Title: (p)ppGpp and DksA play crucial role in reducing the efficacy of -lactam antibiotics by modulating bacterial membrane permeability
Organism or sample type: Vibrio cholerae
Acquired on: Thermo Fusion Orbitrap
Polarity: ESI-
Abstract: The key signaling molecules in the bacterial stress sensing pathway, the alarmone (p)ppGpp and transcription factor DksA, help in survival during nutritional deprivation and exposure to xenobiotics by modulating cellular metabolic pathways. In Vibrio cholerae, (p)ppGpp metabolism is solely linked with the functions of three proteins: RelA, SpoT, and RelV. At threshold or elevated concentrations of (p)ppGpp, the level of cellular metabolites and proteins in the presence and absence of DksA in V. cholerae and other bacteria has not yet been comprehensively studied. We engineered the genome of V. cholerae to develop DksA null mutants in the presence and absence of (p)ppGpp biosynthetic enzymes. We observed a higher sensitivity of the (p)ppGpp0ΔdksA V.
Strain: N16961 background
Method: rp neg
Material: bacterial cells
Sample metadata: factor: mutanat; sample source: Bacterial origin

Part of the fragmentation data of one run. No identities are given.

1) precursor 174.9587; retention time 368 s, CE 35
idx	Product m/z	INTENSITY [%]
1	90.9709	15
2	118.9660	100
3	146.9609	79

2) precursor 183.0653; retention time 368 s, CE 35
idx	Product m/z	INTENSITY [%]
1	99.8759	27
2	124.0524	28
3	139.0759	100
4	150.0065	29

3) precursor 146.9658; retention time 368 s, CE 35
idx	Product m/z	INTENSITY [%]
1	61.9881	100

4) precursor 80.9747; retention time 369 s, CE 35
idx	Product m/z	INTENSITY [%]
1	61.4245	100
2	62.1147	85
3	62.8535	91
4	78.7152	88

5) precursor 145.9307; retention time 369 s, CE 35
idx	Product m/z	INTENSITY [%]
1	60.9294	23
2	60.9473	20
3	61.9881	100
4	89.1242	22
5	123.1247	23

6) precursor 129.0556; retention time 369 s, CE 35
idx	Product m/z	INTENSITY [%]
1	61.9879	100
2	64.0970	47
3	82.8993	46
4	124.0428	47
5	129.0551	55

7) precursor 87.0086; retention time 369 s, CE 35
idx	Product m/z	INTENSITY [%]
1	51.9924	100
2	56.8702	81
3	62.1357	90
4	68.8027	84
5	69.9127	85
6	75.6837	91

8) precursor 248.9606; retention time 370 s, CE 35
idx	Product m/z	INTENSITY [%]
1	56.2007	7
2	56.8535	7
3	58.3977	7
4	68.9432	6
5	71.7376	7
6	76.5875	9
7	94.1024	6
8	100.6313	8
9	112.9853	100
10	193.6894	8

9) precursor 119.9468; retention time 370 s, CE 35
idx	Product m/z	INTENSITY [%]
1	52.9141	6
2	60.4880	7
3	61.9881	100
4	70.7828	8
5	86.3597	7
6	92.9501	6

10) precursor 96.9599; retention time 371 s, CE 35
idx	Product m/z	INTENSITY [%]
1	50.9402	8
2	78.9587	100
3	79.9571	47
4	91.0525	9
5	96.9598	96

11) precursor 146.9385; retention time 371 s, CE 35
idx	Product m/z	INTENSITY [%]
1	61.9881	100

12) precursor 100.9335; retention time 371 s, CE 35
idx	Product m/z	INTENSITY [%]
1	62.8640	98
2	69.7941	92
3	74.9761	100
4	88.7603	84
5	89.2946	85

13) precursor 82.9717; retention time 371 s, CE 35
idx	Product m/z	INTENSITY [%]
1	50.3334	99
2	56.3120	90
3	56.7787	87
4	63.1058	89
5	69.7299	100

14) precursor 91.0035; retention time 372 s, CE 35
idx	Product m/z	INTENSITY [%]
1	50.9558	87
2	60.7368	100
3	66.6163	94
4	72.8672	99
5	75.1244	93

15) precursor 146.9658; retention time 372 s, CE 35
idx	Product m/z	INTENSITY [%]
1	61.9881	100

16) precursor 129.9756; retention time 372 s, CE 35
idx	Product m/z	INTENSITY [%]
1	61.9881	100

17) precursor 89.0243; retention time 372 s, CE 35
idx	Product m/z	INTENSITY [%]
1	72.9579	16
2	74.9786	19
3	89.0241	100
4	89.0266	21

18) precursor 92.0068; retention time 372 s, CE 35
idx	Product m/z	INTENSITY [%]
1	51.5129	92
2	53.5908	84
3	55.9407	74
4	63.3417	70
5	64.2368	78
6	65.3081	70
7	75.1576	84
8	84.6434	100
9	86.2204	74

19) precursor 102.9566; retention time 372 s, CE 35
idx	Product m/z	INTENSITY [%]
1	53.1951	84
2	53.6697	76
3	54.5303	78
4	55.5105	77
5	59.2899	82
6	60.8796	97
7	63.6142	88
8	66.1175	75
9	68.5133	74
10	69.6934	73
11	71.5849	78
12	72.3707	100
13	74.9616	94
14	86.1616	86
15	90.2368	82
16	95.6021	87

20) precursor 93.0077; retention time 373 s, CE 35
idx	Product m/z	INTENSITY [%]
1	53.6425	98
2	60.9215	88
3	64.1998	94
4	67.4053	84
5	73.6489	100

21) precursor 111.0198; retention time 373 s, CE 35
idx	Product m/z	INTENSITY [%]
1	57.9043	85
2	70.6690	100
3	78.9585	84
4	86.3576	73
5	96.2125	75
6	111.0195	85

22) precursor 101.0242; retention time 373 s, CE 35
idx	Product m/z	INTENSITY [%]
1	64.7332	89
2	65.5555	89
3	75.1095	100
4	76.7029	88
5	83.3683	92
6	93.7574	95

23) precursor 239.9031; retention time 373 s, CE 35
idx	Product m/z	INTENSITY [%]
1	59.9869	91
2	76.0316	88
3	96.0076	100
4	135.9101	92
5	143.0378	99

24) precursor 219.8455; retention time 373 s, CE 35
idx	Product m/z	INTENSITY [%]
1	61.2372	23
2	69.8970	23
3	72.2111	28
4	76.6662	25
5	140.1723	26
6	143.0235	27
7	173.5555	100

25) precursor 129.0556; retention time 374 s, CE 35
idx	Product m/z	INTENSITY [%]
1	58.8973	61
2	59.9789	49
3	61.9880	100
4	68.0129	53

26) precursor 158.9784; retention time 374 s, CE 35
idx	Product m/z	INTENSITY [%]
1	68.9954	26
2	76.8791	10
3	102.9884	100
4	130.9834	69
5	143.9040	11

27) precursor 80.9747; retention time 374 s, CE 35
idx	Product m/z	INTENSITY [%]
1	51.1097	77
2	54.4284	81
3	64.3546	80
4	65.3622	79
5	73.9531	100

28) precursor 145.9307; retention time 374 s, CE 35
idx	Product m/z	INTENSITY [%]
1	57.2311	19
2	61.9881	100
3	69.1540	21
4	71.4996	20
5	71.5777	18
6	81.6358	21
7	83.0915	19
8	91.8720	18
9	94.1958	22
10	115.5843	21
11	126.7777	19
12	136.4260	22
13	142.7455	17

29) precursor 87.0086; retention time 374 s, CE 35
idx	Product m/z	INTENSITY [%]
1	50.3301	82
2	52.5095	77
3	59.4901	80
4	63.3983	74
5	71.6209	100
6	84.5823	92

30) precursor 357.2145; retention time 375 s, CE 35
idx	Product m/z	INTENSITY [%]
1	61.9879	65
2	77.0584	37
3	116.0711	96
4	126.9145	45
5	148.9403	37
6	171.0401	48
7	185.1655	58
8	300.7500	43
9	357.2136	100

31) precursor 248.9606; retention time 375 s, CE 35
idx	Product m/z	INTENSITY [%]
1	67.3651	6
2	68.7213	8
3	88.2782	7
4	112.9853	100
5	154.1055	6
6	158.9142	6
7	159.4137	7
8	165.4449	6

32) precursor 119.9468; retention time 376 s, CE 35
idx	Product m/z	INTENSITY [%]
1	50.8439	6
2	53.3275	6
3	53.7803	7
4	60.8666	6
5	61.9881	100
6	63.6607	6
7	73.7252	7
8	90.5874	7
9	99.0371	6

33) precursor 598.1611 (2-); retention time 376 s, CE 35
idx	Product m/z	INTENSITY [%]
1	61.6741	18
2	68.7679	20
3	74.6719	20
4	76.6286	19
5	78.9585	47
6	125.1795	19
7	137.0630	19
8	144.2845	21
9	145.4975	19
10	158.9247	38
11	194.7604	18
12	196.8939	20
13	357.2155	20
14	384.9844	23
15	402.9945	44
16	426.9956	21
17	483.5468	22
18	598.1599	100
19	793.3305	23
20	921.7770	20
21	921.8829	22
22	1026.8438	22

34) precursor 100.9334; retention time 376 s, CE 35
idx	Product m/z	INTENSITY [%]
1	52.0599	94
2	55.5215	93
3	61.0854	87
4	86.8958	100

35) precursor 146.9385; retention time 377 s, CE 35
idx	Product m/z	INTENSITY [%]
1	61.9881	100

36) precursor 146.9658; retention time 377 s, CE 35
idx	Product m/z	INTENSITY [%]
1	61.9881	100

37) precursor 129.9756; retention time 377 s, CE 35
idx	Product m/z	INTENSITY [%]
1	61.9881	100

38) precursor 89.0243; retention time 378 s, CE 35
idx	Product m/z	INTENSITY [%]
1	66.9221	20
2	69.9678	20
3	83.0999	15
4	89.0241	100

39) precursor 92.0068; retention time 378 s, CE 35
idx	Product m/z	INTENSITY [%]
1	53.9579	100
2	55.9129	82
3	57.9920	96
4	70.2387	92
5	71.3704	89
6	86.6538	92

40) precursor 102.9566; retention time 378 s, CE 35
idx	Product m/z	INTENSITY [%]
1	64.3013	89
2	79.8780	85
3	80.9440	82
4	85.1114	95
5	95.2837	100

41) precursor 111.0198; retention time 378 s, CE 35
idx	Product m/z	INTENSITY [%]
1	51.5887	88
2	53.4944	89
3	81.2670	94
4	88.4797	100
5	91.6757	100

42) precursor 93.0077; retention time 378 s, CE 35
idx	Product m/z	INTENSITY [%]
1	51.4386	81
2	55.1915	83
3	69.3410	94
4	69.6645	100
5	76.7236	99
6	91.1611	82

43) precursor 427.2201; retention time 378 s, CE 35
idx	Product m/z	INTENSITY [%]
1	51.9072	22
2	170.8661	25
3	227.1396	58
4	252.2151	23
5	427.2201	100

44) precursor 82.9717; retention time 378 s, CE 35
idx	Product m/z	INTENSITY [%]
1	53.4322	100
2	55.9779	97
3	57.2236	90
4	58.2987	99
5	67.7808	93
6	79.7034	93

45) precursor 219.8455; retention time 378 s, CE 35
idx	Product m/z	INTENSITY [%]
1	57.0084	58
2	59.0338	54
3	65.9398	57
4	115.0105	54
5	129.8671	70
6	149.9802	68
7	149.9866	100
8	150.0014	99
9	150.0085	84
10	179.0444	57

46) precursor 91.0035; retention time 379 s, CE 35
idx	Product m/z	INTENSITY [%]
1	58.7083	89
2	60.8700	100
3	64.6547	97

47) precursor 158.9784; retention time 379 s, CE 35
idx	Product m/z	INTENSITY [%]
1	54.4893	8
2	59.4954	9
3	68.9953	18
4	69.1161	8
5	79.6133	9
6	84.2881	8
7	102.9884	100
8	130.9834	55

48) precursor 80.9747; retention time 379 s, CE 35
idx	Product m/z	INTENSITY [%]
1	58.2212	65
2	76.6106	100

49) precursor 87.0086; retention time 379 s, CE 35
idx	Product m/z	INTENSITY [%]
1	63.0410	88
2	72.7050	100
3	80.3117	100

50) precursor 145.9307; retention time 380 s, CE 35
idx	Product m/z	INTENSITY [%]
1	59.9679	16
2	61.9881	100
3	69.9020	19

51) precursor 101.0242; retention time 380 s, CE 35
idx	Product m/z	INTENSITY [%]
1	50.9492	96
2	55.6583	84
3	55.8193	74
4	57.1042	80
5	62.8511	85
6	64.3265	85
7	67.7946	90
8	69.8842	100
9	93.3083	78

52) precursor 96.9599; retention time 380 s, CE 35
idx	Product m/z	INTENSITY [%]
1	70.9272	10
2	78.9587	100
3	79.9570	49
4	96.9599	92

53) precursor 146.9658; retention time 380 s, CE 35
idx	Product m/z	INTENSITY [%]
1	61.9881	100

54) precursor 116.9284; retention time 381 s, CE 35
idx	Product m/z	INTENSITY [%]
1	73.0292	13
2	79.0601	5
3	99.9255	100
4	116.9282	89

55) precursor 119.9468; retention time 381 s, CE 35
idx	Product m/z	INTENSITY [%]
1	54.4586	6
2	61.9881	100
3	63.3230	6
4	63.4818	6
5	70.5156	6
6	83.5164	6
7	83.5902	7
8	91.9518	7

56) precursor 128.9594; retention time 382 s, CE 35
idx	Product m/z	INTENSITY [%]
1	65.5433	92
2	71.8133	84
3	75.4955	100
4	82.0488	85
5	84.7730	99
6	94.1814	99
7	94.4577	90
8	98.9384	96

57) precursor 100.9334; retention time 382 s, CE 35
idx	Product m/z	INTENSITY [%]
1	57.5109	74
2	59.0617	82
3	62.2486	78
4	63.7179	86
5	65.2872	88
6	76.1913	100
7	87.3349	78

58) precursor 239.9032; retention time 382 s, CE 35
idx	Product m/z	INTENSITY [%]
1	58.7670	43
2	60.9529	49
3	83.1446	48
4	84.1620	46
5	105.4515	47
6	119.1845	50
7	137.4479	44
8	155.8939	43
9	158.8638	44
10	169.4765	47
11	173.5555	100
12	208.3544	45

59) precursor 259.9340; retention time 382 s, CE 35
idx	Product m/z	INTENSITY [%]
1	55.9233	21
2	59.0330	19
3	61.9880	100
4	90.1168	22
5	123.1670	21
6	128.9732	20
7	149.9818	27
8	149.9889	27
9	150.0030	26
10	150.0181	22
11	214.8137	22
12	234.2457	26

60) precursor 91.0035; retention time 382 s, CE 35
idx	Product m/z	INTENSITY [%]
1	51.3715	100
2	52.8888	84
3	56.2231	70
4	60.2014	73
5	62.4428	95
6	63.2414	81
7	63.6707	81
8	76.7682	76
9	88.7975	91

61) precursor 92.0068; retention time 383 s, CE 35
idx	Product m/z	INTENSITY [%]
1	51.4106	100
2	66.1410	83
3	82.5441	83
4	83.0353	91
5	83.1803	73
6	84.5712	80

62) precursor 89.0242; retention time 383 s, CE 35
idx	Product m/z	INTENSITY [%]
1	53.6564	16
2	56.7610	16
3	64.1754	15
4	64.5912	16
5	65.6429	15
6	66.8009	16
7	73.4401	16
8	77.8406	15
9	89.0242	100

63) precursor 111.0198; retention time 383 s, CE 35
idx	Product m/z	INTENSITY [%]
1	66.5588	79
2	81.7262	78
3	87.9820	88
4	98.3793	100
